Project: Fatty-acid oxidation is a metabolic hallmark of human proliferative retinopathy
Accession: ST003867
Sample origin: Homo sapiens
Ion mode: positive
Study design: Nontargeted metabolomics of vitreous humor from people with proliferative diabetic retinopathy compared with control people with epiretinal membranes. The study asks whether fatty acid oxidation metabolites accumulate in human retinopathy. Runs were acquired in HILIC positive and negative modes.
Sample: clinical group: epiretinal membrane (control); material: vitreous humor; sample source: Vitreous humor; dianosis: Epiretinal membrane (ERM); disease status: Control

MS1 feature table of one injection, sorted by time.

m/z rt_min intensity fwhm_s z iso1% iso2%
268.052 8.28 1.3e6 4 1 8 5
252.078 8.28 8.2e5 4 1 8 3
141.000 8.28 7.4e5 18 - - -
113.964 8.28 2.4e5 35 - - -
129.052 8.28 9.9e4 10 - - -
290.160 8.28 8.0e4 4 - - -
203.139 8.29 4.3e5 4 1 9 -
186.106 8.29 2.4e5 5 1 8 -
274.086 8.29 1.4e5 4 - - -
304.894 8.29 1.2e5 10 - - -
274.060 8.29 1.0e5 5 - - -
226.951 8.30 4.2e5 9 - - -
158.964 8.30 1.6e5 10 - - -
157.084 8.30 1.2e5 13 - - -
183.988 8.31 1.3e5 38 - - -
186.112 8.32 5.3e5 4 1 9 -
90.977 8.32 2.0e5 11 - - -
137.071 8.36 9.0e5 4 1 7 -
217.107 8.36 6.1e5 6 - - -
312.015 8.36 1.6e5 6 - - -
247.172 8.36 1.3e5 7 - - -
244.028 8.36 1.1e5 3 - - -
171.030 8.36 7.9e4 8 - - -
389.958 8.36 7.8e4 3 - - -
152.022 8.37 1.0e6 7 - - -
248.164 8.37 4.3e5 12 1 13 -
253.983 8.37 1.3e5 6 - - -
214.095 8.37 1.0e5 13 - - -
134.019 8.37 9.0e4 4 - - -
123.117 8.37 7.8e4 3 - - -
438.179 8.38 6.1e5 4 1 17 -
115.050 8.38 1.6e5 4 - - -
569.249 8.38 1.1e5 4 - - -
232.001 8.38 1.0e5 4 - - -
397.079 8.38 1.0e5 4 - - -
321.971 8.38 8.3e4 3 - - -
416.197 8.39 7.8e5 4 1 17 -
329.092 8.39 5.9e5 4 1 10 -
192.014 8.39 3.2e5 5 - - -
155.056 8.39 3.1e5 5 - - -
460.161 8.39 2.3e5 3 - - -
137.045 8.39 2.1e5 4 - - -
482.143 8.39 2.1e5 3 - - -
339.048 8.39 2.0e5 3 - - -
177.075 8.39 1.6e5 6 - - -
547.267 8.39 1.6e5 3 - - -
286.125 8.39 1.4e5 4 - - -
323.084 8.39 1.3e5 4 - - -
341.048 8.39 1.3e5 4 - - -
345.066 8.39 1.0e5 3 - - -
100.112 8.40 1.4e5 2 - - -
678.336 8.40 1.2e5 3 - - -
102.091 8.40 1.2e5 32 - - -
112.037 8.40 9.0e4 4 - - -
351.136 8.41 9.0e4 3 - - -
105.104 8.42 5.7e5 5 - - -
206.140 8.42 3.2e5 11 - - -
214.084 8.42 9.6e4 15 - - -
255.984 8.42 8.8e4 5 - - -
176.103 8.42 9.4e5 5 1 8 -
198.085 8.42 4.1e5 4 - - -
220.067 8.42 2.3e5 4 - - -
215.089 8.42 1.3e5 14 - - -
86.060 8.42 8.9e4 15 - - -
103.593 8.42 8.8e4 3 - - -
159.076 8.43 1.1e6 5 1 8 -
243.183 8.43 2.2e5 2 - - -
113.071 8.43 8.4e4 5 - - -
212.074 8.44 2.5e5 118 - - -
104.625 8.44 8.5e4 3 - - -
125.084 8.44 8.4e4 4 - - -
226.951 8.45 1.9e5 8 - - -
247.160 8.45 9.6e4 3 - - -
217.107 8.46 5.3e5 2 - - -
181.988 8.47 6.4e5 15 1 7 -
116.107 8.47 1.8e5 5 - - -
216.063 8.47 1.4e5 4 - - -
308.890 8.47 8.4e4 9 - - -
186.981 8.48 1.3e6 4 - - -
276.144 8.48 6.5e5 5 1 16 -
198.053 8.49 1.3e6 4 1 7 7
144.982 8.49 1.1e6 24 - - -
189.123 8.49 1.1e5 4 - - -
159.065 8.49 8.4e4 4 - - -
158.964 8.49 8.1e4 8 - - -
140.996 8.49 1.2e6 4 - - -
182.079 8.49 9.5e5 4 1 6 -
266.152 8.50 1.0e5 10 - - -
175.108 8.50 8.0e4 4 - - -
160.133 8.51 1.6e6 2 - - -
182.985 8.51 1.0e6 10 1 6 4
168.113 8.52 1.2e5 5 - - -
306.895 8.53 1.9e5 9 - - -
90.977 8.53 1.6e5 11 - - -
238.907 8.53 8.8e4 9 - - -
135.101 8.54 1.5e6 7 - - -
226.012 8.54 4.4e5 9 - - -
181.014 8.54 1.8e5 9 - - -
140.107 8.54 9.3e4 15 - - -
190.978 8.54 7.8e4 7 - - -
140.962 8.55 5.6e5 14 - - -
129.052 8.55 1.4e5 11 - - -
147.952 8.55 1.2e5 9 - - -
98.961 8.55 1.0e5 6 - - -
131.533 8.55 9.4e4 7 - - -
187.981 8.55 9.0e4 11 - - -
149.023 8.55 7.0e5 104 - - -
217.107 8.55 6.7e5 19 - - -
73.065 8.55 5.9e5 12 - - -
111.020 8.55 5.7e5 9 - - -
161.969 8.55 5.5e5 8 - - -
114.956 8.55 2.8e5 7 - - -
125.972 8.55 2.7e5 8 - - -
115.964 8.55 2.3e5 7 - - -
163.965 8.55 2.0e5 8 - - -
116.972 8.55 2.0e5 8 - - -
276.119 8.55 1.9e5 5 1 13 -
182.022 8.55 1.8e5 9 - - -
157.084 8.55 1.8e5 11 - - -
171.138 8.55 1.0e5 12 - - -
144.989 8.55 1.0e5 8 - - -
214.084 8.55 9.4e4 9 - - -
116.952 8.55 9.3e4 8 - - -
156.991 8.55 8.4e4 9 - - -
117.980 8.55 8.0e4 8 - - -
214.094 8.55 8.0e4 10 - - -
114.091 8.56 8.9e5 22 - - -
188.978 8.56 3.1e5 9 - - -
110.071 8.56 1.7e5 4 - - -
220.069 8.56 1.7e5 4 - - -
180.077 8.56 1.4e5 4 - - -
152.082 8.56 1.4e5 4 - - -
156.077 8.56 1.2e5 4 - - -
112.018 8.57 2.2e5 9 - - -
99.512 8.57 2.0e5 9 - - -
228.007 8.57 1.8e5 9 1 9 -
127.968 8.57 1.0e5 8 - - -
214.095 8.57 8.6e4 17 - - -
185.983 8.57 8.6e4 7 - - -
118.065 8.58 6.2e5 77 - - -
128.019 8.60 1.3e6 2 - - -
153.033 8.60 1.2e6 2 - - -
94.045 8.61 1.0e6 2 - - -
161.038 8.61 3.3e5 5 - - -
104.071 8.61 3.1e5 4 - - -
83.037 8.62 1.8e5 3 - - -
257.939 8.62 4.1e5 5 1 12 34
206.140 8.62 3.9e5 9 1 12 -
129.022 8.62 2.7e5 2 - - -
95.044 8.63 1.1e6 2 - - -
298.966 8.63 3.3e5 4 - - -
275.950 8.63 1.2e5 4 - - -
124.041 8.64 6.2e5 3 1 6 -
164.067 8.64 4.5e5 6 1 16 14
193.063 8.64 3.9e5 6 1 10 -
307.122 8.64 3.2e5 4 1 18 -
182.962 8.64 3.0e5 4 - - -
293.974 8.64 2.0e5 6 - - -
239.149 8.64 1.9e5 456 - - -
296.965 8.64 1.5e5 5 - - -
111.006 8.64 1.5e5 5 - - -
165.113 8.64 1.2e5 12 - - -
269.961 8.64 1.2e5 6 - - -
309.975 8.65 1.0e6 4 - - -
94.547 8.65 9.5e5 4 - - -
83.037 8.65 8.0e5 5 - - -
73.532 8.65 7.1e5 5 - - -
124.041 8.65 6.9e5 6 1 5 -
114.558 8.65 5.9e5 5 - - -
311.972 8.65 4.4e5 4 1 21 -
100.024 8.65 3.6e5 6 - - -
314.953 8.65 2.7e5 4 - - -
255.939 8.65 2.6e5 5 1 16 -
378.996 8.65 2.4e5 4 1 42 55
250.950 8.65 2.3e5 6 - - -
323.091 8.65 2.1e5 5 - - -
357.977 8.65 1.6e5 5 - - -
245.995 8.65 1.5e5 4 - - -
270.958 8.65 1.3e5 6 - - -
468.914 8.65 1.2e5 4 - - -
395.960 8.65 1.2e5 4 - - -
282.980 8.65 1.1e5 3 - - -
469.915 8.65 1.0e5 4 - - -
315.954 8.65 1.0e5 4 - - -
300.961 8.65 1.0e5 4 - - -
227.984 8.65 1.0e5 5 - - -
183.963 8.65 9.7e4 3 - - -
102.022 8.65 8.8e4 5 - - -
336.935 8.65 8.6e4 4 - - -
103.050 8.65 8.6e4 4 - - -
470.911 8.65 7.8e4 3 - - -
297.943 8.65 7.8e4 4 - - -
95.044 8.66 1.5e6 3 - - -
224.990 8.66 1.5e6 5 1 13 15
94.545 8.66 1.1e6 6 - - -
83.536 8.66 1.0e6 4 - - -
268.948 8.66 9.6e5 4 - - -
337.969 8.66 7.7e5 5 1 37 34
286.959 8.66 6.6e5 5 - - -
255.091 8.66 6.3e5 4 1 9 -
